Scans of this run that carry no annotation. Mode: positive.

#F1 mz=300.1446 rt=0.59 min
mz[105.9464]=13 / mz[109.0748]=5 / mz[113.1058]=9 / mz[114.1373]=10 / mz[124.8553]=9 / mz[168.1771]=6 / mz[180.1024]=8 / mz[191.1017]=5 /
mz[214.9283]=13 / mz[224.1211]=2 / mz[237.0934]=7 / mz[239.2792]=2 / mz[240.2356]=5 / mz[240.9431]=9 / mz[242.1353]=23 / mz[254.2147]=18 /
mz[258.1788]=13 / mz[259.1293]=5 / mz[265.0585]=7 / mz[280.1687]=3 / mz[281.8199]=40 / mz[283.0860]=100

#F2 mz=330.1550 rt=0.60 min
mz[124.0356]=2 / mz[145.0679]=10 / mz[186.0325]=38 / mz[207.1259]=100 / mz[242.2088]=2 / mz[245.1830]=2 / mz[245.9024]=3 / mz[252.0492]=2 /
mz[256.1164]=3 / mz[257.9031]=6 / mz[267.0327]=3 / mz[272.2816]=4 / mz[273.1173]=3 / mz[289.2986]=4 / mz[290.1922]=4 / mz[294.3619]=2 /
mz[302.9582]=20 / mz[307.7517]=8 / mz[312.3657]=7 / mz[313.2875]=12 / mz[320.9145]=12

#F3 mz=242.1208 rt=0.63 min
mz[88.0268]=5 / mz[106.0291]=5 / mz[108.9219]=5 / mz[125.1305]=5 / mz[135.1017]=5 / mz[140.1838]=7 / mz[144.0734]=5 / mz[152.0284]=4 /
mz[154.1488]=16 / mz[156.9429]=33 / mz[169.2205]=9 / mz[182.0572]=68 / mz[185.0078]=4 / mz[195.1454]=7 / mz[196.1724]=4 / mz[200.1410]=16 /
mz[201.0022]=26 / mz[212.0988]=6 / mz[214.0523]=12 / mz[219.1985]=12 / mz[224.1196]=100 / mz[225.1988]=29

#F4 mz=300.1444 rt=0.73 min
mz[83.0969]=7 / mz[95.0451]=8 / mz[107.9609]=6 / mz[137.0752]=5 / mz[151.0901]=6 / mz[169.1511]=6 / mz[186.1134]=8 / mz[212.1444]=6 /
mz[215.0634]=9 / mz[226.2411]=22 / mz[229.1265]=5 / mz[232.1068]=5 / mz[240.0740]=29 / mz[241.7578]=6 / mz[247.1856]=9 / mz[253.2640]=7 /
mz[254.2214]=8 / mz[262.1305]=15 / mz[273.1882]=4 / mz[282.1309]=71 / mz[283.2829]=100

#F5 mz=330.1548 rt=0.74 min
mz[73.1069]=6 / mz[97.0941]=5 / mz[121.9202]=3 / mz[145.1531]=14 / mz[183.0688]=3 / mz[186.0418]=89 / mz[199.1418]=3 / mz[207.0717]=100 /
mz[208.0915]=4 / mz[245.0810]=5 / mz[258.1635]=16 / mz[269.9512]=13 / mz[271.3053]=4 / mz[272.1517]=17 / mz[300.2012]=5 / mz[302.8373]=48 /
mz[307.0367]=4 / mz[311.3724]=11 / mz[312.2571]=9 / mz[313.1562]=18 / mz[313.8416]=4 / mz[321.0157]=26

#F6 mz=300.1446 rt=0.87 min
mz[90.0772]=3 / mz[139.0212]=8 / mz[151.0931]=4 / mz[168.0485]=23 / mz[169.0214]=4 / mz[177.0932]=12 / mz[189.1299]=6 / mz[195.1072]=4 /
mz[201.0092]=8 / mz[209.0299]=11 / mz[223.1445]=3 / mz[225.1360]=10 / mz[237.2000]=3 / mz[241.1758]=6 / mz[242.0599]=4 / mz[254.2788]=12 /
mz[256.1726]=4 / mz[258.1781]=11 / mz[258.8137]=6 / mz[265.2031]=25 / mz[282.1256]=100 / mz[283.1748]=80

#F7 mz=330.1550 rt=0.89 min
mz[123.0204]=3 / mz[139.1195]=4 / mz[145.0557]=12 / mz[165.1738]=3 / mz[186.0092]=42 / mz[207.0287]=100 / mz[212.2707]=4 / mz[255.0697]=4 /
mz[256.2640]=4 / mz[258.1266]=11 / mz[267.2147]=2 / mz[269.1451]=3 / mz[271.1255]=3 / mz[272.2411]=7 / mz[290.0076]=3 / mz[293.3004]=3 /
mz[294.1135]=4 / mz[295.1210]=4 / mz[302.7692]=38 / mz[312.3118]=12 / mz[313.2240]=13 / mz[320.8299]=18

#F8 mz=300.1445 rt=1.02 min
mz[99.1261]=9 / mz[115.1182]=11 / mz[115.9823]=7 / mz[123.1455]=20 / mz[157.0886]=14 / mz[176.0849]=6 / mz[182.1820]=15 / mz[191.1420]=8 /
mz[192.0085]=9 / mz[215.0993]=7 / mz[233.0896]=6 / mz[238.8058]=5 / mz[240.2524]=14 / mz[254.2759]=46 / mz[264.2144]=5 / mz[265.9809]=14 /
mz[269.1863]=12 / mz[272.0573]=8 / mz[273.0032]=5 / mz[282.2521]=90 / mz[283.2425]=100 / mz[291.3169]=6

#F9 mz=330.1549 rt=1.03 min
mz[73.0776]=3 / mz[145.1051]=19 / mz[164.9333]=4 / mz[168.1763]=4 / mz[177.1688]=5 / mz[186.0462]=53 / mz[186.7926]=2 / mz[196.8571]=5 /
mz[207.1035]=100 / mz[228.2358]=2 / mz[245.0303]=4 / mz[253.1630]=3 / mz[258.1693]=11 / mz[272.1879]=12 / mz[288.1010]=3 / mz[290.0081]=5 /
mz[302.9158]=57 / mz[304.0374]=6 / mz[312.1912]=12 / mz[313.1701]=17 / mz[320.8952]=11

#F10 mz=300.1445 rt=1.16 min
mz[81.0223]=10 / mz[97.1102]=11 / mz[106.1382]=13 / mz[110.9877]=6 / mz[140.0343]=6 / mz[169.1454]=7 / mz[185.9541]=21 / mz[198.2258]=8 /
mz[198.9196]=5 / mz[202.1942]=5 / mz[206.8130]=11 / mz[212.9772]=3 / mz[215.1662]=11 / mz[222.2506]=5 / mz[237.2384]=5 / mz[240.2119]=28 /
mz[242.2212]=24 / mz[254.2739]=10 / mz[255.2684]=8 / mz[273.0771]=5 / mz[282.1936]=100 / mz[283.3302]=76

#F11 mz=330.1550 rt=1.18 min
mz[145.0232]=11 / mz[186.0170]=59 / mz[186.9366]=3 / mz[207.0456]=100 / mz[211.1191]=3 / mz[225.1180]=4 / mz[238.1884]=3 / mz[244.7841]=6 /
mz[258.1000]=16 / mz[262.1713]=4 / mz[269.1948]=3 / mz[272.1750]=6 / mz[288.1419]=4 / mz[289.1434]=5 / mz[289.8069]=4 / mz[295.0504]=4 /
mz[298.0667]=6 / mz[302.8101]=55 / mz[303.9519]=3 / mz[312.1890]=10 / mz[313.3404]=16 / mz[320.8626]=29

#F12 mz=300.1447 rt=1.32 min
mz[101.0304]=6 / mz[123.0888]=4 / mz[136.1165]=9 / mz[149.1146]=4 / mz[158.9991]=6 / mz[162.1789]=9 / mz[182.1026]=9 / mz[184.1414]=10 /
mz[208.0293]=6 / mz[210.2342]=5 / mz[217.9028]=5 / mz[223.2199]=7 / mz[239.0439]=8 / mz[240.8511]=10 / mz[242.1864]=9 / mz[257.2263]=4 /
mz[265.0618]=4 / mz[273.2190]=6 / mz[277.9236]=5 / mz[282.2325]=100 / mz[283.2381]=63 / mz[291.0046]=6

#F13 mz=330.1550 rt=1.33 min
mz[143.1100]=2 / mz[145.0575]=6 / mz[182.8974]=3 / mz[186.0604]=45 / mz[187.0435]=6 / mz[207.0718]=100 / mz[207.9424]=3 / mz[213.1064]=3 /
mz[229.2058]=2 / mz[245.0444]=3 / mz[253.7709]=4 / mz[257.9813]=15 / mz[258.9926]=2 / mz[269.2839]=4 / mz[270.0582]=7 / mz[272.0616]=11 /
mz[289.0677]=3 / mz[294.9137]=3 / mz[302.8287]=27 / mz[311.7919]=11 / mz[312.9550]=11 / mz[320.7454]=8

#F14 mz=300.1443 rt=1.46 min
mz[77.0254]=6 / mz[100.1008]=5 / mz[114.0442]=5 / mz[153.1145]=5 / mz[162.2111]=3 / mz[169.0103]=4 / mz[171.9024]=5 / mz[173.1868]=6 /
mz[204.1221]=11 / mz[215.2016]=5 / mz[237.0926]=7 / mz[239.1304]=8 / mz[243.0772]=4 / mz[246.1993]=6 / mz[247.0958]=3 / mz[254.3072]=11 /
mz[255.0899]=6 / mz[256.9596]=5 / mz[271.3400]=8 / mz[272.8687]=9 / mz[282.0724]=52 / mz[283.1602]=100

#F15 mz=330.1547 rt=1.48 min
mz[124.0677]=3 / mz[145.0750]=7 / mz[182.9976]=3 / mz[186.0156]=50 / mz[186.8777]=5 / mz[188.1967]=3 / mz[207.1154]=100 / mz[225.1411]=2 /
mz[240.9272]=2 / mz[254.0355]=3 / mz[258.1441]=5 / mz[268.3288]=2 / mz[270.1622]=5 / mz[272.2716]=4 / mz[285.0480]=4 / mz[301.3158]=3 /
mz[302.8580]=31 / mz[311.2445]=14 / mz[312.3137]=14 / mz[313.2292]=15 / mz[320.9229]=16 / mz[325.2997]=3

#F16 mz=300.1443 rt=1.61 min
mz[143.0571]=16 / mz[168.0185]=10 / mz[183.1679]=14 / mz[194.2439]=7 / mz[198.1378]=8 / mz[234.2393]=8 / mz[240.0457]=22 / mz[241.0533]=7 /
mz[241.9952]=13 / mz[249.0402]=8 / mz[252.2329]=10 / mz[253.0799]=4 / mz[254.3063]=13 / mz[255.0453]=5 / mz[259.1450]=8 / mz[265.1799]=21 /
mz[270.1472]=5 / mz[273.8708]=5 / mz[276.9051]=11 / mz[282.2112]=65 / mz[283.1255]=100 / mz[284.1526]=6

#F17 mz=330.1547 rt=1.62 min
mz[73.0818]=5 / mz[145.0705]=20 / mz[165.0887]=7 / mz[175.1001]=4 / mz[185.1182]=4 / mz[186.0782]=67 / mz[187.0331]=6 / mz[195.0144]=4 /
mz[207.0293]=100 / mz[255.2190]=6 / mz[258.1598]=9 / mz[268.3087]=9 / mz[269.1845]=11 / mz[270.1268]=9 / mz[272.1677]=11 / mz[288.1743]=4 /
mz[295.0354]=9 / mz[302.8745]=42 / mz[311.2025]=8 / mz[312.0874]=13 / mz[313.1919]=20 / mz[320.8244]=18

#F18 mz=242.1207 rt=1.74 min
mz[81.1161]=5 / mz[93.0178]=7 / mz[136.9185]=11 / mz[156.9427]=5 / mz[164.1588]=6 / mz[169.0912]=8 / mz[174.0262]=8 / mz[182.0632]=38 /
mz[183.1357]=8 / mz[183.9088]=6 / mz[189.0988]=29 / mz[195.1291]=7 / mz[196.1967]=22 / mz[197.8324]=43 / mz[199.0084]=6 / mz[200.1891]=16 /
mz[200.8110]=37 / mz[213.7844]=13 / mz[218.8608]=6 / mz[223.9999]=100 / mz[225.1962]=22 / mz[228.8617]=5

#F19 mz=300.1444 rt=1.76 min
mz[97.9703]=5 / mz[106.0717]=10 / mz[128.1091]=10 / mz[141.0355]=3 / mz[149.9648]=25 / mz[151.9668]=10 / mz[165.8932]=3 / mz[167.9143]=18 /
mz[200.2492]=9 / mz[222.8226]=11 / mz[227.9933]=4 / mz[229.0771]=15 / mz[232.1134]=5 / mz[237.9006]=5 / mz[239.1306]=3 / mz[247.1458]=10 /
mz[258.2522]=3 / mz[259.2010]=5 / mz[265.2500]=5 / mz[269.1007]=9 / mz[282.1555]=64 / mz[283.1190]=100

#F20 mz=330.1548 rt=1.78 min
mz[73.0831]=7 / mz[123.0018]=4 / mz[124.1076]=4 / mz[145.1010]=20 / mz[186.0281]=47 / mz[187.0192]=8 / mz[207.1242]=100 / mz[207.8527]=6 /
mz[245.1186]=10 / mz[254.0680]=4 / mz[255.2811]=5 / mz[258.1658]=12 / mz[270.2655]=7 / mz[271.1481]=4 / mz[272.2371]=11 / mz[286.0907]=5 /
mz[295.3217]=6 / mz[298.1935]=5 / mz[302.9914]=41 / mz[312.2736]=16 / mz[313.2338]=11 / mz[320.9047]=15

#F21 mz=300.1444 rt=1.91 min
mz[101.0156]=5 / mz[106.1394]=16 / mz[107.9845]=6 / mz[121.0223]=22 / mz[139.8679]=12 / mz[148.0444]=15 / mz[160.1868]=35 / mz[167.1172]=10 /
mz[167.9735]=17 / mz[188.1619]=7 / mz[196.9235]=12 / mz[201.2063]=8 / mz[209.2175]=16 / mz[218.0781]=10 / mz[226.1845]=14 / mz[230.1633]=9 /
mz[255.0628]=11 / mz[256.9859]=13 / mz[282.1819]=100 / mz[283.0622]=88 / mz[284.0339]=11 / mz[290.9299]=7

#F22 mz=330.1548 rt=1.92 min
mz[73.1063]=4 / mz[145.1699]=14 / mz[165.1248]=3 / mz[186.0655]=42 / mz[197.1018]=4 / mz[207.1898]=100 / mz[233.1964]=3 / mz[254.8776]=4 /
mz[258.3071]=4 / mz[270.1360]=6 / mz[272.0842]=11 / mz[284.2522]=3 / mz[287.3435]=4 / mz[288.9228]=3 / mz[289.8449]=6 / mz[294.0826]=4 /
mz[295.3201]=3 / mz[302.9643]=31 / mz[311.1522]=4 / mz[312.1834]=7 / mz[313.1056]=15 / mz[320.8239]=12

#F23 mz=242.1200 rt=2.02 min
mz[120.9312]=2 / mz[137.1812]=3 / mz[140.1570]=4 / mz[146.0759]=4 / mz[156.9923]=10 / mz[168.1381]=5 / mz[169.1750]=22 / mz[171.1681]=6 /
mz[179.1432]=9 / mz[182.1057]=34 / mz[196.2269]=9 / mz[199.2377]=11 / mz[199.9930]=4 / mz[200.9914]=13 / mz[206.1985]=2 / mz[207.1669]=17 /
mz[214.2095]=10 / mz[215.0899]=3 / mz[218.8094]=5 / mz[220.1840]=5 / mz[224.0405]=100 / mz[225.2443]=40

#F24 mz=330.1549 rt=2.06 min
mz[73.1077]=3 / mz[161.1709]=4 / mz[165.0664]=3 / mz[183.1339]=3 / mz[185.9984]=32 / mz[187.0318]=5 / mz[207.1260]=100 / mz[253.1218]=3 /
mz[258.1280]=10 / mz[270.2425]=7 / mz[272.1994]=16 / mz[274.1779]=3 / mz[287.2798]=4 / mz[288.1566]=3 / mz[289.6938]=3 / mz[295.2193]=4 /
mz[298.1106]=3 / mz[302.8409]=32 / mz[303.8370]=3 / mz[312.3303]=12 / mz[313.1207]=15 / mz[320.8510]=10

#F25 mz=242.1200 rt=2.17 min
mz[80.0584]=6 / mz[83.1149]=6 / mz[97.9822]=14 / mz[124.0206]=10 / mz[140.1625]=10 / mz[141.1423]=4 / mz[142.0995]=11 / mz[153.0636]=10 /
mz[157.0802]=5 / mz[161.9188]=5 / mz[178.1387]=4 / mz[180.8946]=3 / mz[182.0005]=29 / mz[183.1286]=2 / mz[185.1242]=14 / mz[201.0378]=86 /
mz[206.1415]=15 / mz[210.0822]=2 / mz[223.1940]=14 / mz[224.2796]=100 / mz[234.1548]=20

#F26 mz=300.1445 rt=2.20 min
mz[126.0324]=9 / mz[141.9875]=6 / mz[151.0123]=7 / mz[165.0222]=5 / mz[167.9809]=29 / mz[171.0404]=5 / mz[182.1618]=11 / mz[186.1207]=12 /
mz[195.1105]=13 / mz[199.0759]=9 / mz[202.2126]=6 / mz[209.7722]=6 / mz[212.9884]=30 / mz[235.9319]=4 / mz[240.0058]=18 / mz[241.0397]=6 /
mz[256.0854]=8 / mz[258.1121]=32 / mz[258.9245]=23 / mz[265.2904]=18 / mz[282.1420]=100 / mz[283.2582]=96

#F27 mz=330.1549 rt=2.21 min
mz[73.0709]=3 / mz[137.1207]=3 / mz[165.1424]=3 / mz[186.0238]=47 / mz[186.9839]=5 / mz[207.0944]=100 / mz[229.1469]=3 / mz[258.2126]=10 /
mz[270.0555]=3 / mz[271.1592]=6 / mz[272.2159]=9 / mz[285.1821]=3 / mz[287.8975]=3 / mz[289.0499]=3 / mz[289.9736]=3 / mz[295.1755]=5 /
mz[302.9402]=20 / mz[311.3069]=3 / mz[312.1942]=14 / mz[313.2215]=15 / mz[316.9974]=3 / mz[320.8658]=9

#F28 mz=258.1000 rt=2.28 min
mz[72.0786]=5 / mz[101.0344]=6 / mz[113.0888]=11 / mz[129.9038]=9 / mz[135.0111]=11 / mz[151.9178]=5 / mz[171.0376]=14 / mz[181.0089]=6 /
mz[189.9266]=6 / mz[199.0124]=15 / mz[200.0445]=17 / mz[210.2020]=8 / mz[211.9668]=11 / mz[215.0426]=6 / mz[215.9511]=8 / mz[216.9511]=9 /
mz[222.0791]=16 / mz[223.1641]=9 / mz[228.1724]=5 / mz[239.2373]=10 / mz[240.0246]=33 / mz[241.1973]=100

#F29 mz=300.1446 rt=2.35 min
mz[123.0309]=3 / mz[144.0111]=4 / mz[187.1362]=4 / mz[194.1646]=2 / mz[203.1687]=7 / mz[213.1373]=5 / mz[236.0115]=5 / mz[240.1143]=6 /
mz[242.0391]=7 / mz[252.1251]=4 / mz[253.0686]=2 / mz[254.3172]=12 / mz[258.0575]=9 / mz[264.2310]=21 / mz[265.1645]=7 / mz[268.3246]=2 /
mz[272.1301]=9 / mz[282.2462]=100 / mz[283.1786]=67

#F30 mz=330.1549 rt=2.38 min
mz[145.1385]=11 / mz[146.1615]=4 / mz[177.0849]=3 / mz[179.1056]=4 / mz[186.1182]=37 / mz[187.0245]=4 / mz[207.0872]=100 / mz[215.1494]=3 /
mz[254.2199]=6 / mz[257.1608]=3 / mz[258.1427]=5 / mz[267.1931]=4 / mz[268.3238]=6 / mz[269.2067]=5 / mz[270.2324]=4 / mz[272.2866]=4 /
mz[295.2138]=5 / mz[302.7836]=10 / mz[311.1735]=11 / mz[312.2172]=14 / mz[313.1703]=28 / mz[320.8710]=7

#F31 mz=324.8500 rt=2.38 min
mz[242.7920]=3 / mz[260.8028]=15 / mz[270.7986]=8 / mz[278.8142]=92 / mz[283.8189]=8 / mz[288.8096]=100 / mz[298.8054]=26 / mz[301.8299]=99 /
mz[311.8256]=54

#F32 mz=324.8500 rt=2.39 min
mz[121.0408]=4 / mz[123.0062]=5 / mz[165.1595]=6 / mz[169.1667]=5 / mz[193.2191]=5 / mz[209.1565]=5 / mz[219.0745]=5 / mz[237.0738]=6 /
mz[242.0048]=10 / mz[264.0927]=5 / mz[265.1305]=9 / mz[266.1768]=9 / mz[267.1685]=5 / mz[278.1993]=5 / mz[279.0724]=21 / mz[281.2208]=6 /
mz[284.3555]=5 / mz[289.2422]=16 / mz[301.7534]=21 / mz[306.1837]=20 / mz[307.1179]=100 / mz[308.2458]=7

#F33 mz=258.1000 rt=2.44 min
mz[97.1196]=5 / mz[98.0437]=3 / mz[104.0951]=6 / mz[106.0226]=7 / mz[121.0229]=5 / mz[144.0076]=5 / mz[158.0438]=3 / mz[171.1655]=3 /
mz[189.9731]=4 / mz[193.9511]=6 / mz[197.0719]=19 / mz[199.0433]=17 / mz[210.0677]=3 / mz[212.1048]=7 / mz[214.0063]=5 / mz[223.2090]=8 /
mz[226.1875]=6 / mz[230.2587]=5 / mz[230.9984]=3 / mz[240.0393]=39 / mz[241.1940]=100 / mz[242.0862]=12

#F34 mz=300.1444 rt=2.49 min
mz[128.0710]=6 / mz[141.0350]=3 / mz[160.8931]=3 / mz[168.0573]=5 / mz[169.1176]=11 / mz[181.1669]=4 / mz[196.1648]=6 / mz[198.1363]=9 /
mz[205.8870]=5 / mz[212.2443]=4 / mz[223.1872]=4 / mz[232.1911]=3 / mz[240.8397]=13 / mz[245.0041]=3 / mz[252.1249]=5 / mz[253.2538]=3 /
mz[255.2368]=8 / mz[259.0388]=3 / mz[264.0725]=4 / mz[269.1500]=8 / mz[282.2009]=12 / mz[283.2730]=100

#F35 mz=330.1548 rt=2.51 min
mz[73.0868]=4 / mz[145.0688]=15 / mz[156.0579]=3 / mz[163.1453]=3 / mz[165.0897]=5 / mz[185.9548]=45 / mz[197.1198]=6 / mz[207.0677]=100 /
mz[244.9691]=3 / mz[252.8915]=3 / mz[255.1815]=3 / mz[258.0717]=13 / mz[268.3169]=5 / mz[270.1506]=4 / mz[271.1061]=4 / mz[272.2371]=9 /
mz[295.2332]=7 / mz[302.8729]=3 / mz[311.3492]=7 / mz[312.2887]=13 / mz[313.1859]=15 / mz[321.7256]=3

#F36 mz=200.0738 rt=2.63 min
mz[100.0710]=4 / mz[126.1481]=15 / mz[139.1639]=6 / mz[140.9742]=6 / mz[158.1917]=9 / mz[159.0935]=4 / mz[182.1707]=100 / mz[183.0526]=14

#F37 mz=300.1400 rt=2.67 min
mz[72.1042]=5 / mz[106.0333]=6 / mz[136.0627]=6 / mz[156.9125]=6 / mz[168.0996]=23 / mz[180.2208]=12 / mz[181.1769]=5 / mz[193.1295]=39 /
mz[195.8723]=9 / mz[200.1520]=5 / mz[209.9469]=4 / mz[230.1333]=12 / mz[232.1145]=11 / mz[242.1775]=19 / mz[258.2448]=8 / mz[259.0242]=7 /
mz[268.2880]=45 / mz[273.1197]=38 / mz[281.1804]=3 / mz[282.1202]=47 / mz[283.2232]=100

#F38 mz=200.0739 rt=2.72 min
mz[139.1177]=3 / mz[154.9937]=12 / mz[158.1286]=3 / mz[158.9290]=4 / mz[164.1407]=3 / mz[166.9468]=3 / mz[168.0599]=12 / mz[171.1885]=2 /
mz[172.2093]=4 / mz[179.1777]=9 / mz[182.0728]=100 / mz[183.1936]=9

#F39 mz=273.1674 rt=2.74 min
mz[97.0327]=4 / mz[129.0886]=6 / mz[131.0180]=7 / mz[143.1307]=20 / mz[149.0306]=25 / mz[150.1387]=4 / mz[153.1093]=7 / mz[159.0832]=11 /
mz[163.1476]=9 / mz[165.1452]=8 / mz[172.8759]=5 / mz[177.1382]=8 / mz[187.8800]=14 / mz[191.1261]=6 / mz[203.2527]=9 / mz[212.0995]=12 /
mz[213.1890]=36 / mz[214.1788]=4 / mz[231.1484]=31 / mz[241.2199]=22 / mz[245.3094]=13 / mz[255.2481]=100

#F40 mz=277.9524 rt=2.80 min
mz[141.0493]=29 / mz[150.0866]=11 / mz[164.1264]=22 / mz[171.8433]=13 / mz[173.1261]=13 / mz[188.2024]=11 / mz[200.2099]=12 / mz[201.0230]=9 /
mz[203.2452]=12 / mz[204.1577]=9 / mz[209.0818]=9 / mz[217.8561]=31 / mz[219.0424]=37 / mz[220.0844]=46 / mz[223.9536]=9 / mz[227.8300]=9 /
mz[236.8545]=15 / mz[250.2354]=19 / mz[251.0197]=15 / mz[259.1508]=31 / mz[260.1679]=100 / mz[261.0951]=35

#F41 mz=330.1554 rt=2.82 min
mz[137.1696]=4 / mz[145.0066]=5 / mz[186.0521]=37 / mz[187.1420]=5 / mz[207.0983]=100 / mz[241.1537]=3 / mz[244.9550]=11 / mz[255.7662]=4 /
mz[258.0860]=5 / mz[269.8379]=4 / mz[271.2134]=3 / mz[272.1817]=9 / mz[273.1624]=3 / mz[286.2245]=4 / mz[302.8711]=37 / mz[307.0931]=5 /
mz[311.3426]=7 / mz[312.2299]=9 / mz[313.2248]=13 / mz[320.8895]=16 / mz[321.9601]=3 / mz[330.1581]=13

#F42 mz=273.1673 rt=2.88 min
mz[111.0482]=9 / mz[115.0930]=22 / mz[127.1128]=10 / mz[149.1039]=18 / mz[150.8382]=10 / mz[167.1460]=11 / mz[169.0302]=15 / mz[189.0885]=11 /
mz[201.1855]=17 / mz[212.1989]=35 / mz[212.9205]=18 / mz[214.0949]=9 / mz[215.0154]=15 / mz[231.1260]=17 / mz[232.0731]=40 / mz[235.1412]=9 /
mz[239.1989]=17 / mz[241.0073]=63 / mz[243.1852]=13 / mz[245.2533]=12 / mz[255.1354]=100 / mz[256.2010]=55

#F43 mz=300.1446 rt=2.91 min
mz[86.0864]=4 / mz[90.0879]=3 / mz[97.1166]=8 / mz[99.0311]=4 / mz[105.0967]=17 / mz[106.0133]=5 / mz[109.0461]=5 / mz[118.1058]=3 /
mz[126.9155]=8 / mz[129.9720]=5 / mz[137.0023]=4 / mz[168.1249]=13 / mz[169.1629]=4 / mz[171.1207]=5 / mz[240.2243]=4 / mz[241.9232]=4 /
mz[254.1860]=24 / mz[256.0850]=4 / mz[258.2228]=9 / mz[272.1852]=5 / mz[282.2742]=41 / mz[283.2185]=100

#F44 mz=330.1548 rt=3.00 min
mz[123.9486]=3 / mz[138.0333]=3 / mz[145.0535]=22 / mz[153.8500]=3 / mz[165.0076]=4 / mz[186.0255]=43 / mz[187.0258]=4 / mz[207.0243]=100 /
mz[244.9616]=8 / mz[249.2341]=3 / mz[253.0190]=4 / mz[255.0373]=3 / mz[257.9764]=10 / mz[272.1465]=8 / mz[288.2405]=3 / mz[289.2513]=5 /
mz[302.7936]=49 / mz[306.8746]=4 / mz[311.2289]=6 / mz[312.2600]=13 / mz[313.1007]=24 / mz[320.7326]=20

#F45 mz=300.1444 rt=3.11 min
mz[69.9888]=8 / mz[73.9856]=7 / mz[105.9986]=3 / mz[123.9888]=4 / mz[168.0457]=10 / mz[179.0248]=3 / mz[195.1969]=4 / mz[199.0360]=6 /
mz[204.1266]=4 / mz[204.8578]=7 / mz[225.1537]=10 / mz[240.2358]=29 / mz[240.8559]=4 / mz[241.9692]=15 / mz[254.2769]=11 / mz[255.2211]=6 /
mz[258.1292]=7 / mz[259.0644]=8 / mz[268.1855]=5 / mz[271.8270]=12 / mz[282.1385]=100 / mz[283.1692]=46

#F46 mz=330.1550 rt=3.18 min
mz[145.1262]=6 / mz[165.1367]=6 / mz[168.9406]=3 / mz[185.9639]=34 / mz[187.0463]=5 / mz[202.9081]=4 / mz[207.0435]=100 / mz[244.9341]=4 /
mz[248.1594]=3 / mz[255.0090]=3 / mz[257.9740]=5 / mz[268.2634]=3 / mz[271.1310]=4 / mz[272.1902]=14 / mz[287.1160]=3 / mz[289.0459]=3 /
mz[302.9332]=29 / mz[311.3789]=7 / mz[312.1819]=13 / mz[313.1017]=14 / mz[317.8980]=4 / mz[320.8031]=16

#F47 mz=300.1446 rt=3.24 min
mz[93.0301]=8 / mz[100.0847]=23 / mz[106.0626]=9 / mz[113.0392]=7 / mz[134.9649]=8 / mz[144.1596]=9 / mz[176.0826]=9 / mz[195.1876]=10 /
mz[200.1118]=27 / mz[205.0648]=4 / mz[207.0637]=16 / mz[209.1433]=5 / mz[213.2193]=11 / mz[263.9865]=16 / mz[265.3292]=29 / mz[271.3394]=9 /
mz[272.0993]=16 / mz[280.2180]=12 / mz[282.3061]=65 / mz[283.2401]=100 / mz[284.0301]=9 / mz[286.9655]=21

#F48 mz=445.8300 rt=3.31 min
mz[120.9822]=3 / mz[138.9930]=8 / mz[148.9885]=2 / mz[179.0356]=24 / mz[267.9683]=5 / mz[298.8456]=4 / mz[316.8583]=22 / mz[326.8543]=10 /
mz[356.9010]=76 / mz[357.1460]=3 / mz[365.7486]=2 / mz[367.7470]=4 / mz[375.7442]=3 / mz[377.7433]=4 / mz[387.7792]=9 / mz[405.7912]=100 /
mz[415.7864]=50 / mz[436.8412]=4 / mz[445.8334]=23

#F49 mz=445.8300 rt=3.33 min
mz[179.0364]=20 / mz[221.1656]=15 / mz[255.1432]=17 / mz[321.9667]=11 / mz[333.2881]=14 / mz[344.0098]=10 / mz[356.9905]=33 / mz[360.1895]=13 /
mz[360.9008]=14 / mz[382.9115]=19 / mz[385.3010]=15 / mz[386.2751]=9 / mz[386.9765]=16 / mz[387.8608]=18 / mz[409.2188]=20 / mz[410.0769]=9 /
mz[418.7765]=100 / mz[427.2163]=29 / mz[428.0667]=44 / mz[429.1119]=97 / mz[430.1259]=66 / mz[436.8640]=95

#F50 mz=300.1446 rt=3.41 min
mz[106.0071]=9 / mz[107.9268]=7 / mz[167.1787]=11 / mz[168.0121]=19 / mz[191.2286]=24 / mz[202.2048]=16 / mz[210.0270]=9 / mz[212.0671]=35 /
mz[215.0561]=10 / mz[226.1114]=28 / mz[239.1369]=17 / mz[240.1369]=38 / mz[242.0563]=24 / mz[242.7663]=30 / mz[254.1735]=18 / mz[265.2052]=15 /
mz[266.1185]=7 / mz[268.1459]=21 / mz[273.1942]=13 / mz[274.0556]=28 / mz[282.1248]=75 / mz[283.2018]=100

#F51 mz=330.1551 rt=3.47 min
mz[145.1420]=5 / mz[165.0724]=4 / mz[183.2247]=3 / mz[186.0780]=25 / mz[207.0590]=100 / mz[209.2319]=3 / mz[237.2234]=3 / mz[244.9727]=4 /
mz[256.1569]=4 / mz[258.1560]=3 / mz[267.3076]=3 / mz[270.0986]=3 / mz[271.2404]=5 / mz[288.1031]=3 / mz[289.3512]=10 / mz[295.1891]=3 /
mz[302.8198]=39 / mz[304.0208]=3 / mz[311.1367]=9 / mz[312.0423]=5 / mz[313.1106]=14 / mz[320.9953]=10

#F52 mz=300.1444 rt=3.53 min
mz[100.0035]=10 / mz[106.0768]=39 / mz[125.0215]=19 / mz[129.0219]=14 / mz[136.9269]=9 / mz[199.0576]=21 / mz[211.8510]=19 / mz[240.0961]=43 /
mz[241.1152]=21 / mz[241.9586]=22 / mz[244.0589]=14 / mz[253.2312]=13 / mz[254.1902]=14 / mz[255.1879]=30 / mz[264.0758]=28 / mz[265.1823]=11 /
mz[267.9730]=15 / mz[272.9206]=9 / mz[276.9815]=20 / mz[282.2016]=88 / mz[283.2066]=100 / mz[284.8862]=11

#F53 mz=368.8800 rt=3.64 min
mz[121.0149]=30 / mz[135.0248]=19 / mz[161.1177]=70 / mz[173.1225]=24 / mz[174.9995]=21 / mz[184.1331]=86 / mz[229.2539]=24 / mz[237.2347]=20 /
mz[239.0992]=23 / mz[243.1798]=63 / mz[257.1484]=21 / mz[295.2375]=48 / mz[309.1846]=27 / mz[310.1411]=22 / mz[311.2212]=44 / mz[323.2919]=51 /
mz[327.2079]=30 / mz[327.8883]=28 / mz[345.9672]=35 / mz[350.2925]=42 / mz[351.3015]=100 / mz[359.8657]=22

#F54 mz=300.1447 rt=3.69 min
mz[168.0519]=5 / mz[177.1981]=6 / mz[188.9351]=4 / mz[195.0068]=4 / mz[199.0129]=4 / mz[211.9558]=4 / mz[223.0768]=4 / mz[228.0378]=6 /
mz[232.2419]=10 / mz[239.1537]=10 / mz[240.0363]=9 / mz[241.0196]=9 / mz[242.1730]=9 / mz[255.0155]=5 / mz[258.8202]=9 / mz[259.9047]=8 /
mz[265.1227]=52 / mz[271.9304]=6 / mz[277.9696]=4 / mz[282.3426]=61 / mz[283.1586]=100 / mz[300.1408]=26

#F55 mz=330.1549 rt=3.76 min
mz[138.9772]=3 / mz[145.1164]=10 / mz[147.9834]=3 / mz[179.1218]=3 / mz[186.1185]=40 / mz[187.1200]=7 / mz[207.0880]=100 / mz[230.1043]=3 /
mz[255.2237]=3 / mz[269.3394]=6 / mz[270.3042]=4 / mz[272.1951]=7 / mz[273.1360]=3 / mz[283.3071]=3 / mz[288.9678]=2 / mz[294.2349]=8 /
mz[301.0557]=3 / mz[302.9135]=26 / mz[311.2418]=5 / mz[312.2088]=20 / mz[313.3136]=16 / mz[321.0125]=10

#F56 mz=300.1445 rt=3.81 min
mz[111.0873]=4 / mz[113.9242]=3 / mz[146.0530]=5 / mz[162.0932]=7 / mz[168.1685]=9 / mz[198.9044]=3 / mz[210.0905]=3 / mz[212.0045]=7 /
mz[214.1365]=4 / mz[215.0275]=6 / mz[237.2904]=15 / mz[240.2572]=21 / mz[241.1963]=5 / mz[252.0914]=7 / mz[256.0097]=9 / mz[257.0023]=4 /
mz[257.9563]=21 / mz[258.9152]=3 / mz[264.0538]=14 / mz[268.0180]=6 / mz[282.2744]=55 / mz[283.2397]=100

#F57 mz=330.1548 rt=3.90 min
mz[73.0417]=4 / mz[123.9455]=3 / mz[145.0418]=9 / mz[175.1755]=4 / mz[186.0075]=38 / mz[187.1618]=3 / mz[207.0319]=100 / mz[213.1238]=3 /
mz[245.0704]=4 / mz[253.1463]=3 / mz[254.0469]=5 / mz[258.2341]=10 / mz[269.3016]=10 / mz[270.2128]=4 / mz[272.3197]=11 / mz[289.0637]=5 /
mz[294.3233]=5 / mz[295.1767]=6 / mz[302.8342]=27 / mz[311.3851]=14 / mz[313.2460]=14 / mz[320.9762]=14

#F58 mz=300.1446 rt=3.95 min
mz[94.0676]=5 / mz[138.1509]=20 / mz[168.0833]=11 / mz[182.9137]=8 / mz[196.0553]=4 / mz[197.0866]=5 / mz[221.9223]=7 / mz[225.0107]=6 /
mz[237.2366]=4 / mz[239.0952]=23 / mz[241.9979]=22 / mz[251.1433]=4 / mz[254.1632]=26 / mz[256.1749]=8 / mz[259.0097]=14 / mz[262.8062]=5 /
mz[265.2601]=42 / mz[281.2095]=6 / mz[282.2216]=59 / mz[283.2070]=100 / mz[284.0288]=15 / mz[300.1428]=38

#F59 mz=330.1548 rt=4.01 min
mz[165.1725]=4 / mz[186.0056]=52 / mz[187.1894]=3 / mz[205.1911]=4 / mz[207.1227]=100 / mz[213.2246]=4 / mz[253.1429]=3 / mz[258.0337]=6 /
mz[268.2808]=20 / mz[269.1969]=10 / mz[270.1569]=5 / mz[271.1568]=4 / mz[272.3036]=12 / mz[284.2915]=3 / mz[289.8732]=4 / mz[294.1089]=6 /
mz[295.2157]=3 / mz[302.8918]=15 / mz[311.1697]=10 / mz[312.2338]=11 / mz[313.1846]=12 / mz[320.8815]=5

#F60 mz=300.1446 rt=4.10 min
mz[139.0637]=7 / mz[168.0805]=6 / mz[169.9651]=7 / mz[174.0323]=6 / mz[180.9296]=7 / mz[208.2258]=15 / mz[211.2161]=5 / mz[212.0890]=10 /
mz[215.0798]=9 / mz[218.1414]=6 / mz[225.2320]=5 / mz[231.1506]=13 / mz[240.0439]=45 / mz[240.9735]=12 / mz[243.1080]=9 / mz[244.9326]=6 /
mz[254.2401]=14 / mz[255.2636]=7 / mz[259.0878]=12 / mz[265.0870]=5 / mz[282.0185]=100 / mz[283.1436]=88

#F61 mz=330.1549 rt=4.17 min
mz[99.1069]=3 / mz[122.9882]=3 / mz[124.0160]=5 / mz[145.0242]=16 / mz[153.1547]=3 / mz[165.1389]=7 / mz[176.1137]=3 / mz[186.0040]=46 /
mz[188.1792]=2 / mz[206.1320]=6 / mz[207.1535]=100 / mz[257.2333]=2 / mz[258.2070]=13 / mz[268.3087]=39 / mz[270.3128]=7 / mz[272.1614]=5 /
mz[288.7741]=4 / mz[291.9430]=3 / mz[298.1903]=2 / mz[302.8276]=21 / mz[313.2074]=16 / mz[320.8670]=6

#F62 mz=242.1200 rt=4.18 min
mz[71.0952]=5 / mz[98.0679]=13 / mz[99.1235]=12 / mz[106.1179]=5 / mz[114.0586]=6 / mz[121.1124]=47 / mz[151.0630]=12 / mz[156.0405]=12 /
mz[166.8855]=11 / mz[172.0939]=11 / mz[182.2139]=76 / mz[183.1328]=22 / mz[184.0071]=26 / mz[185.0474]=10 / mz[200.0308]=14 / mz[200.9671]=70 /
mz[213.9521]=12 / mz[214.9401]=6 / mz[223.2299]=30 / mz[224.1723]=100 / mz[225.2289]=78 / mz[233.0301]=10

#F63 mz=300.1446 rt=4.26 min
mz[109.0248]=3 / mz[110.0823]=3 / mz[142.1741]=15 / mz[147.0957]=5 / mz[167.9866]=6 / mz[176.1935]=7 / mz[192.2147]=4 / mz[192.9961]=6 /
mz[200.1545]=4 / mz[217.1769]=4 / mz[226.2870]=8 / mz[230.2072]=4 / mz[236.9796]=6 / mz[239.2479]=3 / mz[245.0866]=7 / mz[254.3106]=3 /
mz[257.1225]=11 / mz[258.7921]=9 / mz[268.1633]=10 / mz[276.9414]=3 / mz[280.2442]=4 / mz[283.2613]=100

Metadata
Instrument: LTQ Velos ETD
Sample: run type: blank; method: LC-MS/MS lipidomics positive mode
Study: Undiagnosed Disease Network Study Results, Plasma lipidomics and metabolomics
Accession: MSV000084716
